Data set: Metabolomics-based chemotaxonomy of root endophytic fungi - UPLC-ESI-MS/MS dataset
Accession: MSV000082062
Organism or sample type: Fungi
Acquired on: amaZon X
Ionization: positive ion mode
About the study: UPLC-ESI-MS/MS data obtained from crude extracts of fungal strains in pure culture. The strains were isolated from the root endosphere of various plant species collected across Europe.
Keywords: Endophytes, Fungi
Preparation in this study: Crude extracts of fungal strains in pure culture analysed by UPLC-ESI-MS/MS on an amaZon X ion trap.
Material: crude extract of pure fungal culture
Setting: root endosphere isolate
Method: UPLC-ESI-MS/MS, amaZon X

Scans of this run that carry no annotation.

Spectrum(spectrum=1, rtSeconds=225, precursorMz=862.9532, peaks=[(440.9571, 12), (441.9702, 13), (442.9432, 100), (443.9235, 12)])

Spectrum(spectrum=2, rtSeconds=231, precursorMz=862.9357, peaks=[(256.8341, 9), (392.1780, 14), (394.8831, 16), (438.8633, 10), (439.8343, 16), (440.0681, 5), (440.9455, 100), (441.9122, 34), (442.9043, 72), (443.1522, 24), (454.8345, 15), (456.9263, 5), (471.8344, 13), (475.0533, 6), (543.9906, 8), (546.9284, 17), (558.9906, 7), (563.8032, 7), (576.0217, 5), (580.0842, 9), (609.1472, 22), (611.1469, 49), (613.1466, 18), (700.0217, 17), (715.3035, 9), (716.3339, 5), (779.0946, 17), (782.2076, 5), (797.1161, 6), (802.0840, 11), (804.9282, 16), (816.2886, 33), (817.3654, 18), (833.0848, 7), (846.0850, 17), (846.5477, 14)])

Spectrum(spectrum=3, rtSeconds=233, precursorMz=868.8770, peaks=[(382.0360, 4), (414.1061, 32), (415.1656, 6), (645.7444, 6), (722.3956, 100), (722.5569, 13), (723.3653, 62), (723.6335, 11), (724.4363, 18), (724.6736, 5), (820.1473, 4), (850.4335, 7), (851.6382, 5), (852.2094, 5)])

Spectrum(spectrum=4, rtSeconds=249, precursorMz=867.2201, peaks=[(412.1189, 8), (413.1139, 7), (414.1067, 10), (720.3912, 45), (721.3627, 40), (721.5071, 5), (722.3373, 45), (722.5423, 5), (723.3507, 12), (850.4731, 100), (850.6566, 10), (851.4989, 42)])

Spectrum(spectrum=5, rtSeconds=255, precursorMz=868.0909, peaks=[(722.3962, 10), (723.3372, 4), (850.4957, 100), (850.6829, 17), (851.4741, 49), (851.6487, 6), (852.4818, 13), (866.4507, 33)])

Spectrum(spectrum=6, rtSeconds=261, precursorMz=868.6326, peaks=[(396.0906, 5), (613.0107, 6), (706.2949, 6), (721.4055, 22), (722.3842, 15), (723.3559, 6), (724.4008, 6), (850.5028, 100), (851.4383, 41), (851.6425, 5), (852.4816, 33), (866.4926, 80), (866.7814, 10)])

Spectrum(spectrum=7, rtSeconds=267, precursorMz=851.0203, peaks=[(396.1130, 31), (397.0977, 15), (704.3853, 100), (704.5908, 13), (705.3730, 94), (706.3829, 41)])

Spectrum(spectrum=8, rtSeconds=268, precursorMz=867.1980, peaks=[(412.1110, 5), (414.1698, 13), (576.2657, 5), (720.3788, 9), (721.3854, 9), (722.3915, 100), (723.3769, 29), (723.5543, 5), (850.4620, 64), (851.4606, 32), (865.4426, 13)])

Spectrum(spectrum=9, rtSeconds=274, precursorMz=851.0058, peaks=[(364.9622, 7), (396.1065, 22), (397.0213, 12), (560.1604, 4), (704.3797, 100), (705.3523, 68), (705.6066, 8), (706.3785, 35), (707.2438, 9), (707.5491, 6)])

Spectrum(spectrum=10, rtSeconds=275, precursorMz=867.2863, peaks=[(381.1311, 4), (394.0780, 5), (396.1818, 8), (412.1231, 31), (413.1277, 17), (414.1310, 13), (576.2584, 4), (720.3967, 65), (720.7081, 9), (721.4024, 71), (722.4089, 100), (723.3993, 39), (849.5911, 4), (850.4810, 76), (850.6834, 4), (851.4644, 34), (851.6284, 7), (864.6138, 6), (865.5085, 22)])

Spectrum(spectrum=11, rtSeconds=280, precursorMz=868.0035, peaks=[(378.1507, 6), (414.1653, 31), (415.1581, 9), (722.4218, 100), (722.6149, 16), (723.3832, 61), (724.3741, 21), (848.4739, 5), (850.4984, 16), (851.4743, 7)])

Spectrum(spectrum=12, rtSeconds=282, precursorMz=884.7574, peaks=[(286.2355, 10), (368.1913, 13), (369.2658, 9), (378.1228, 9), (380.1610, 10), (382.1318, 11), (396.0565, 32), (396.2293, 9), (397.0765, 19), (412.1058, 59), (413.0764, 20), (414.1103, 14), (430.1414, 9), (535.8031, 7), (704.4028, 41), (705.4070, 15), (706.3677, 12), (720.3239, 15), (722.4384, 14), (723.3890, 18), (724.4650, 8), (738.3799, 75), (739.3505, 32), (739.8077, 9), (740.3400, 23), (740.5150, 13), (741.5693, 9), (839.5223, 8), (840.5428, 13), (850.6349, 19), (851.4308, 8), (852.4473, 25), (865.4304, 9), (866.4959, 100), (867.5112, 54), (868.4338, 25)])

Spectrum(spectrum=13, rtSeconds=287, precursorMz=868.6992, peaks=[(378.1354, 5), (414.1505, 6), (722.3906, 14), (723.4047, 8), (724.3989, 4), (850.5529, 100), (850.7733, 18), (851.4507, 54), (851.6246, 4), (852.4481, 19), (864.5336, 6), (866.4661, 8)])

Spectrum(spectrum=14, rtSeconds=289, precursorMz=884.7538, peaks=[(396.0998, 7), (412.1498, 16), (414.1205, 7), (416.0937, 9), (704.4055, 9), (706.3730, 4), (720.2510, 5), (722.3619, 4), (724.3082, 7), (738.3770, 11), (739.3896, 5), (740.3054, 4), (740.5080, 4), (838.5573, 8), (849.7883, 6), (851.4874, 8), (852.3347, 14), (853.3982, 5), (865.4434, 6), (866.4286, 100), (867.5143, 37), (868.4282, 14)])

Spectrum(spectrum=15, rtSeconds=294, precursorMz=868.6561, peaks=[(722.4107, 8), (723.3964, 5), (850.5264, 100), (850.7258, 19), (851.4503, 51), (852.4334, 18), (866.4706, 39)])

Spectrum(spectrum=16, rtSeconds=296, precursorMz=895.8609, peaks=[(396.0980, 6), (441.2212, 12), (604.5218, 5), (701.8341, 4), (733.1782, 4), (736.1200, 6), (749.4271, 18), (750.4012, 8), (751.3304, 4), (796.1156, 4), (822.0872, 5), (850.4918, 100), (851.5078, 39), (852.4760, 16), (861.3971, 5), (863.4922, 5), (864.4318, 7), (865.5483, 7), (866.5028, 9), (876.3698, 7), (877.0922, 9), (879.3533, 7)])

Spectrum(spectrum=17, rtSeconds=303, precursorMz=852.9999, peaks=[(398.1719, 30), (399.1629, 11), (706.4370, 100), (707.4077, 80), (708.4034, 25), (709.4469, 7)])

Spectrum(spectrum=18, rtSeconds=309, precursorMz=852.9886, peaks=[(398.1457, 30), (399.1773, 11), (706.4303, 100), (707.3928, 86), (708.3911, 24)])

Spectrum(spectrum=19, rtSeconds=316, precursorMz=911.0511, peaks=[(380.1100, 10), (398.1449, 78), (399.2094, 43), (400.1453, 9), (706.5063, 25), (707.4062, 24), (707.5601, 6), (708.4357, 9), (764.4244, 100), (764.6921, 21), (765.4622, 100), (766.4647, 40), (767.4709, 7), (850.5119, 33), (851.4241, 17), (851.6368, 7), (852.4373, 8)])

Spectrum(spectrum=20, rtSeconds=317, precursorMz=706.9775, peaks=[(366.1108, 5), (380.1140, 11), (398.1388, 36), (399.1543, 17), (560.2887, 100), (561.2289, 42), (562.3447, 9), (688.2211, 4)])

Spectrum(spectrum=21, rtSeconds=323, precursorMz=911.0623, peaks=[(380.1397, 14), (398.1516, 80), (399.1579, 46), (400.2201, 6), (706.4133, 26), (707.4141, 35), (708.3721, 10), (764.4642, 100), (764.8415, 5), (765.4084, 95), (766.4254, 45), (767.4904, 10), (850.4998, 45), (851.5040, 20), (852.4570, 17), (908.5532, 6), (908.8926, 7), (909.4901, 12)])

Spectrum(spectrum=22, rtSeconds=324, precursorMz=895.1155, peaks=[(380.1542, 10), (398.1760, 95), (399.1437, 29), (400.1292, 6), (426.1530, 11), (706.3980, 100), (707.3962, 100), (708.3989, 23), (734.4561, 18), (735.2954, 9), (748.4600, 84), (749.4425, 67), (750.4554, 20), (751.4487, 5), (834.4875, 96), (835.5051, 100), (836.5425, 24), (837.4910, 8), (878.5143, 8), (892.7705, 5)])

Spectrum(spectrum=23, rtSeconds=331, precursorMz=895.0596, peaks=[(380.1483, 6), (381.1113, 5), (398.1458, 43), (399.1176, 26), (427.2456, 5), (706.4348, 33), (707.3685, 32), (707.5870, 4), (734.4308, 83), (735.4489, 55), (736.4266, 20), (737.4119, 5), (748.4625, 100), (749.4433, 75), (750.4216, 29), (750.5956, 5), (834.5145, 82), (835.4368, 52), (835.6254, 10), (836.4421, 27), (836.6282, 8), (837.6009, 5), (892.5513, 12), (892.8282, 5), (893.5074, 8)])

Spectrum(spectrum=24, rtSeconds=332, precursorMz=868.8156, peaks=[(286.9281, 4), (380.1176, 10), (382.0612, 7), (397.0397, 5), (398.0018, 5), (414.0489, 7), (415.1244, 4), (416.1436, 5), (489.3328, 4), (704.3164, 7), (706.4043, 15), (707.5104, 7), (721.4205, 6), (722.3984, 30), (723.2778, 9), (724.4214, 5), (836.4076, 77), (836.6091, 6), (837.4219, 18), (837.6355, 6), (838.4868, 4), (850.4914, 100), (851.4833, 58), (852.4724, 10), (866.4819, 6)])

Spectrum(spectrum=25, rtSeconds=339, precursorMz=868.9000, peaks=[(274.9158, 8), (278.8659, 6), (304.0218, 15), (367.1067, 8), (377.1344, 14), (378.0596, 16), (380.0527, 6), (381.2103, 7), (395.0615, 22), (395.1966, 8), (397.1328, 9), (397.9730, 6), (400.2680, 9), (413.1149, 30), (413.2890, 12), (413.8832, 7), (541.2793, 8), (544.1780, 9), (703.3624, 6), (706.4323, 27), (707.4773, 9), (721.2943, 8), (722.3085, 24), (809.3018, 6), (836.4090, 54), (837.4895, 10), (837.7045, 8), (838.2715, 8), (839.5342, 7), (849.4325, 88), (849.6521, 8), (850.5061, 100), (851.0234, 9), (851.3994, 47), (852.5544, 22), (866.4813, 23)])

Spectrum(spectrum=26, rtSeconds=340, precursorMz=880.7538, peaks=[(380.1266, 10), (380.2758, 9), (395.0219, 6), (399.1468, 8), (412.2411, 13), (494.9905, 6), (551.3029, 10), (555.0534, 16), (570.1150, 7), (634.3103, 8), (640.3651, 7), (678.4284, 8), (683.1150, 9), (698.0439, 11), (712.1152, 6), (720.2651, 20), (734.2145, 42), (734.4894, 100), (735.4207, 48), (736.1496, 7), (736.3325, 7), (737.1152, 7), (737.5370, 26), (805.3660, 8), (808.3339, 7), (821.6476, 21), (823.2952, 7), (826.3036, 7), (834.2780, 17), (834.4548, 22), (842.3975, 9), (862.3491, 11), (862.6335, 14), (863.1152, 6), (863.3995, 16), (864.3969, 10)])

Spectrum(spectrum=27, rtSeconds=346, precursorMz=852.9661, peaks=[(380.1628, 5), (398.1231, 29), (399.1526, 8), (706.4034, 100), (707.3715, 75), (708.3432, 19), (708.5693, 7), (709.3924, 5)])

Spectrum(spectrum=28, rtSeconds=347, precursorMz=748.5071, peaks=[(366.1485, 5), (380.2062, 9), (398.1203, 16), (602.3739, 100), (603.3101, 46), (604.4025, 6), (688.3886, 45), (689.3326, 15), (746.4037, 7)])

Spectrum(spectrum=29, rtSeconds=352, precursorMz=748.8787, peaks=[(380.1673, 7), (398.1689, 8), (602.3002, 100), (603.3082, 47), (604.2330, 7), (604.3928, 4), (605.3913, 5), (688.3992, 30), (689.3074, 9)])

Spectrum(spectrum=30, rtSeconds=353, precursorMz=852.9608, peaks=[(398.1485, 35), (399.1134, 17), (706.4008, 100), (707.3939, 71), (708.3805, 26), (708.6074, 4), (709.4055, 5), (851.4327, 4)])
